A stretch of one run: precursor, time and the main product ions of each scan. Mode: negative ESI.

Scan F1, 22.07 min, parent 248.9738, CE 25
112.9849 79
152.9171 2
180.9116 96
180.9730 2
198.9224 8
220.9040 3
248.9740 100

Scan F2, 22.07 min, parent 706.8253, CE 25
112.9850 37
135.9118 10
145.9856 10
174.9558 21
235.7821 11
301.9095 10
304.9157 94
434.8749 100
687.8971 12

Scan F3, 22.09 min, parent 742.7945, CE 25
110.4049 32
110.8353 38
112.9847 100
124.5483 40
142.6985 39
215.2265 67
215.2469 80

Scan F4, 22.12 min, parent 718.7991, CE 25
112.9852 75
159.9780 29
174.9555 42
242.9444 100
304.9147 43
310.9321 35
378.8610 99
378.9213 35
446.8496 54
525.5758 29

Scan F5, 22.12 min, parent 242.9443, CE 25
146.9608 25
174.9559 100

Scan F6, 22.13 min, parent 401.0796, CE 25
112.9851 64
174.9559 23
180.9721 17
215.0428 21
248.9014 93
264.8747 28
264.9399 42
313.0999 41
331.1094 100
357.0892 87

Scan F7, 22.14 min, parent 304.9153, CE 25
146.9608 17
174.9559 100
304.9147 4

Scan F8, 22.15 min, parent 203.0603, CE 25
114.9383 4
115.9203 2
118.9658 9
156.9990 7
158.9975 5
161.0129 100
175.0648 3
203.0605 27

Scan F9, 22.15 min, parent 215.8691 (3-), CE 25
82.9232 6
117.7184 5
125.8727 100
157.8627 99
221.6416 5
312.1851 6
369.3106 6
391.6419 5
394.7297 6
404.5813 6

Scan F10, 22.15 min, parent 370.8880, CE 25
120.0813 14
166.9238 100
174.9555 51
217.9456 18
234.9158 24
302.8414 26
308.3448 15

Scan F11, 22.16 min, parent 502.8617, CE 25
104.0959 4
174.9558 51
213.9223 8
213.9418 5
214.2178 4
249.7554 4
304.9153 100
386.0546 4
434.8738 14

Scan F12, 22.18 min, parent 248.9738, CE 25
112.9849 81
152.9171 3
180.9113 100
180.9731 2
198.9226 10
220.9047 3
248.9739 99

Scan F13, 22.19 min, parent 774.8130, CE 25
93.0014 14
112.9853 31
218.2421 17
304.9149 76
418.4511 14
434.8736 100
502.8758 19
761.6392 15

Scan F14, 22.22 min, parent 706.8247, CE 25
112.9851 27
174.9560 31
194.8591 9
214.1443 9
214.1644 23
301.9040 13
304.9146 100
434.8744 88

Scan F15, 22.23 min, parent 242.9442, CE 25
146.9608 26
174.9559 100

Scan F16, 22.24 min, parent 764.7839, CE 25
112.9848 100
140.8351 27
197.1099 26
216.1091 39
288.9372 59
304.9142 30
331.9665 27
424.8503 37
435.8927 29
492.8450 36

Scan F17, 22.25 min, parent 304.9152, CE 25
146.9607 17
174.9559 100
304.9148 3

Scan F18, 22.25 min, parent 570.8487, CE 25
174.9560 32
247.3112 3
295.0616 3
304.9151 100
434.8743 29
481.9384 4
552.9730 4

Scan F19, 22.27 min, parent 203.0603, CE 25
114.9381 4
118.9656 8
146.9609 3
156.9991 4
158.9968 5
161.0129 100
203.0603 27

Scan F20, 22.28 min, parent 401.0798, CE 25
112.9849 97
174.9552 21
215.0337 36
248.9017 85
264.8759 19
264.9367 48
286.9592 19
313.1002 48
331.1103 100
357.0925 82

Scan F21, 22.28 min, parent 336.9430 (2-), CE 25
85.1989 9
132.9790 42
164.9265 10
174.8169 9
200.9667 100
201.9430 9
206.9727 20
240.4963 10
268.8920 49
268.9548 22

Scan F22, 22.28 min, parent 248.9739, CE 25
112.9849 88
136.9314 2
152.9173 4
180.9112 100
180.9726 2
198.9222 9
220.9039 4
248.9740 100

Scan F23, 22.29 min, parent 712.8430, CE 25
102.9564 7
112.9851 18
174.9561 19
213.9581 26
232.7524 7
304.9146 100
372.9055 21
440.8322 19
440.8930 13
508.8211 21

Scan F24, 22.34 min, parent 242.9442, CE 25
146.9607 25
174.9559 100

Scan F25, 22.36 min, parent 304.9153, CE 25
146.9607 17
174.9559 100
304.9154 4

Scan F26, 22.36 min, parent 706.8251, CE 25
112.9849 32
174.9563 29
257.9832 11
304.9150 100
434.8733 92
528.0517 11
559.4562 12
570.8011 10
574.1674 10

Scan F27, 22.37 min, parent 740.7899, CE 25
102.9563 46
112.9849 100
130.9618 39
174.9548 46
214.2425 72
452.8632 34

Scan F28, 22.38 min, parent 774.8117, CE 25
95.0415 18
112.9849 35
148.0719 16
174.9556 38
294.2422 19
304.9144 83
434.8743 100

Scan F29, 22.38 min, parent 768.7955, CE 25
102.9566 30
112.9853 49
174.9556 25
213.7951 45
213.8184 40
304.9135 100
308.8436 23
434.8738 64
496.8515 25
564.8344 49

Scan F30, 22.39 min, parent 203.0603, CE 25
114.9379 4
118.9656 11
156.9990 5
158.9971 5
161.0129 100
175.0649 2
201.0435 3
203.0603 24

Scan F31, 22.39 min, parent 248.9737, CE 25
112.9849 83
136.9317 2
152.9169 4
180.9109 89
180.9734 2
198.9215 6
220.9076 3
248.9739 100

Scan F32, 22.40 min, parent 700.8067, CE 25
89.0910 13
112.9847 36
129.9743 13
174.0896 12
174.9554 41
215.9424 16
304.9150 100
434.8763 42
564.8312 20

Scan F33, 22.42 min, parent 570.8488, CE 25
91.0999 3
112.9854 3
132.1005 3
133.1455 3
174.9559 32
304.8071 4
304.9152 100
366.8996 3
434.8747 31

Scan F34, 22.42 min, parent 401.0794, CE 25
112.9847 86
196.8857 22
206.8417 18
248.9024 70
264.8742 31
264.9378 47
270.8854 18
313.0984 43
331.1095 100
357.0900 88

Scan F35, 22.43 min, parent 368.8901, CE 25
148.9566 6
164.9270 100
174.9555 42
176.9142 4
232.9187 30
272.8472 6
278.6926 5
300.8467 16
328.8276 4
348.0102 5

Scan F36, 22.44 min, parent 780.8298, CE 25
102.9556 21
112.9847 40
304.9157 100
320.2993 14
429.3378 17
440.8294 28
508.8182 32
641.2159 15

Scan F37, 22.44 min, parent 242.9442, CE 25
146.9607 25
174.9558 100

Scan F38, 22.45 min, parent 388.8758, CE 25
126.8592 7
174.9559 100
214.1231 15
214.1429 11
252.9097 15
276.8965 13
302.9930 6
377.9836 7

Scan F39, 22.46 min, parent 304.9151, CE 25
146.9608 17
174.9559 100
304.9146 3

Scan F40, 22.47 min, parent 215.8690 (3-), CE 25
125.8727 83
157.8627 100
381.2733 5
383.1862 5

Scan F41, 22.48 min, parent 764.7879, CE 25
91.8610 30
97.8792 32
102.9560 34
112.9852 100
149.1602 30
216.1180 44
278.9148 57
288.9381 41
424.8525 45
578.5468 32

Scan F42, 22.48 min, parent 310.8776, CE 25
146.9610 3
174.9559 100
242.9441 15
267.0312 2
282.8777 8
310.8730 13

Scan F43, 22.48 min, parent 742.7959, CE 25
102.9557 64
112.9848 99
174.9546 45
278.9144 43
304.9161 37
392.9032 39
408.8751 60
538.8339 100

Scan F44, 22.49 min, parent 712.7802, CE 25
112.9851 18
174.9566 18
214.0735 19
304.9142 100
372.9043 15
384.1861 8
440.8319 16
440.8929 10
508.8186 17
573.5123 7

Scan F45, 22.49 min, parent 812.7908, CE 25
81.0653 52
112.9851 100
132.0196 47
169.1596 45
174.9560 69
243.9183 57
418.6750 54
747.8368 50
794.7897 52

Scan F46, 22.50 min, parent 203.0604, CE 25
114.9377 5
118.9655 9
146.9611 2
156.9990 4
158.9974 4
161.0129 100
175.0649 3
201.0449 2
203.0603 25

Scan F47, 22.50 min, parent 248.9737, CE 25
112.9849 86
136.9315 2
152.9170 3
180.9108 88
180.9727 3
198.9218 6
220.9089 2
248.9739 100

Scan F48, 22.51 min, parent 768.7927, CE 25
102.9554 41
112.9848 77
174.9547 40
214.1627 86
301.9053 35
304.9148 100
410.8759 31
434.8734 75
480.1684 32
564.8337 54

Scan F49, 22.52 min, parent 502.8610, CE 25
174.9559 49
213.9858 8
301.9426 5
304.9151 100
304.9543 6
366.8980 4
418.4896 3
434.8749 11

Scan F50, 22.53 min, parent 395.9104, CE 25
125.0538 11
174.9563 13
191.9467 100
211.9512 11
213.8769 34
327.8675 16

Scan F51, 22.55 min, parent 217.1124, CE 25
96.9593 39
127.8698 19
133.0179 17
146.9609 20
148.9491 15
148.9578 14
159.8596 22
170.8825 24
175.0651 100
217.1123 22

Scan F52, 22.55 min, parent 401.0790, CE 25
112.9852 100
215.8325 37
248.9027 49
264.8746 30
264.9382 72
313.0998 75
331.1103 77
333.0041 39
350.8714 43
357.0897 78

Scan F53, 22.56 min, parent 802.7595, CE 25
88.9161 27
112.9849 42
174.9562 46
214.0479 100
236.1372 29
311.9986 35
663.4452 30
739.4205 29

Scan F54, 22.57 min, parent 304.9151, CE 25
146.9608 17
174.9559 100
304.9153 3

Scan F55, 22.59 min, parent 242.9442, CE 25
146.9607 26
174.9559 100

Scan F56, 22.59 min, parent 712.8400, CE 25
112.9849 19
139.1251 9
174.9557 20
215.1401 16
278.2132 8
304.9150 100
372.9019 27
440.8314 21
448.8677 8
508.8184 15

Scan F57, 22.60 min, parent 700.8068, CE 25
98.9416 10
112.9851 27
117.1436 10
174.9564 35
251.7533 9
301.9018 23
304.9146 100
410.8932 10
425.2594 12
434.8759 30

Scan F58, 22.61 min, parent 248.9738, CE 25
112.9849 77
136.9313 2
152.9169 3
180.9107 71
180.9727 2
198.9214 5
214.8782 2
214.8983 2
220.9078 2
248.9740 100

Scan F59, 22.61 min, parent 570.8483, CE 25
112.9851 3
174.9560 35
187.0388 2
231.2260 3
231.7926 3
288.9364 3
304.9151 100
344.6752 3
366.8966 4
434.8742 32

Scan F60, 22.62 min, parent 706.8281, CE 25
112.9851 17
174.9567 15
178.8299 6
192.1141 7
286.0399 8
301.9404 11
304.9157 100
314.0487 7
434.8735 90
502.8672 12

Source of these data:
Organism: Homo sapiens
Acquired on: ABI Sciex 6600 TripleTOF
Study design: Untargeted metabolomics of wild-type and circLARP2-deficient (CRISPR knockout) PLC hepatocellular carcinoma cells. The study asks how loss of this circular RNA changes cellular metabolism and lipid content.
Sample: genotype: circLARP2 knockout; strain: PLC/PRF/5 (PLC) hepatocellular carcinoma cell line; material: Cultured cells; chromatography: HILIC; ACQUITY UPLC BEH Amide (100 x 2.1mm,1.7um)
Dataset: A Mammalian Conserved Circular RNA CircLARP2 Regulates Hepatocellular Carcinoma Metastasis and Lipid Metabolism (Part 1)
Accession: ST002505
